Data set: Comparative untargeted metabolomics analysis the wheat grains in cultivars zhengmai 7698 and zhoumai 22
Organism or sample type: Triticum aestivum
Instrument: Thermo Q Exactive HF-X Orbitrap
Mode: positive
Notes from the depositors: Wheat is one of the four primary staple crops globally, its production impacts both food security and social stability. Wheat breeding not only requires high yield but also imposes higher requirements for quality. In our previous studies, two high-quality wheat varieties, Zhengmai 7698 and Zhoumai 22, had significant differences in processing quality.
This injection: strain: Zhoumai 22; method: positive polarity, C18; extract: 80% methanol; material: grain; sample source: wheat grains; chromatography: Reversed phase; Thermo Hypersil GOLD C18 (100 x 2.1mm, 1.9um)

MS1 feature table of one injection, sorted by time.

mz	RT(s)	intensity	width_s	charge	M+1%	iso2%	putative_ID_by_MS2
279.6469	552	1.4e8	6	2	27	-
539.8147	552	4.8e7	5	1	11	-
604.2919	552	4.6e7	9	1	27	7
801.9869	552	3.9e7	3	2	94	-
1129.6406	552	3.7e7	5	1	67	22
1039.6713	553	1.4e8	4	1	63	20
1303.9163	553	4.2e7	7	1	62	24
550.3038	553	3.9e7	5	2	46	-
419.2748	555	3.9e7	6	2	42	-
703.3870	556	4.6e7	5	1	44	10
581.5015	558	1.4e8	11	1	39	9
302.2611	559	6.9e7	8	1	15	-
377.2660	559	7.1e8	4	1	22	3
476.2747	559	1.1e8	4	1	24	3	LPE 16:0, C21H44NO7P [M+Na]+
454.2928	560	8.7e7	5	1	27	-	LPE 16:0, C21H44NO7P [M+H]+
302.2016	560	3.0e7	10	1	18	-
302.2190	561	6.3e7	6	1	17	-
280.2815	561	3.9e7	10	-	-	-
498.2566	561	3.4e7	4	1	24	-
245.2264	561	3.2e8	15	1	21	2	C18H29+
264.2402	561	2.5e8	12	-	-	-
302.2656	561	8.3e7	11	1	21	-
170.1540	561	3.8e7	12	1	14	-
109.1015	561	3.0e7	10	-	-	-
559.5195	562	4.9e8	9	1	40	8	C36H67N2O2+
519.3252	562	6.2e7	7	-	-	-
365.2196	562	4.5e7	14	-	-	-
496.3396	562	2.1e8	6	-	-	-	LPC 16:0, C24H50NO7P [M+H]+
299.2371	562	5.5e7	10	2	45	-
184.1697	562	5.3e7	12	-	-	-
224.2011	562	3.3e7	13	-	-	-
198.1854	562	6.8e7	11	1	14	-
438.8649	562	4.2e7	10	2	60	-
156.1384	562	3.5e7	12	1	9	-
280.2633	563	4.8e9	12	1	21	2	C18H34NO+
263.2368	563	1.2e9	12	-	-	-	C18H31O+
518.3217	563	2.2e8	7	-	-	-	C24H50NNaO7P+
515.3191	563	8.7e7	5	1	30	6
302.2451	563	1.1e10	13	1	21	2
497.3431	563	6.4e7	5	-	-	-
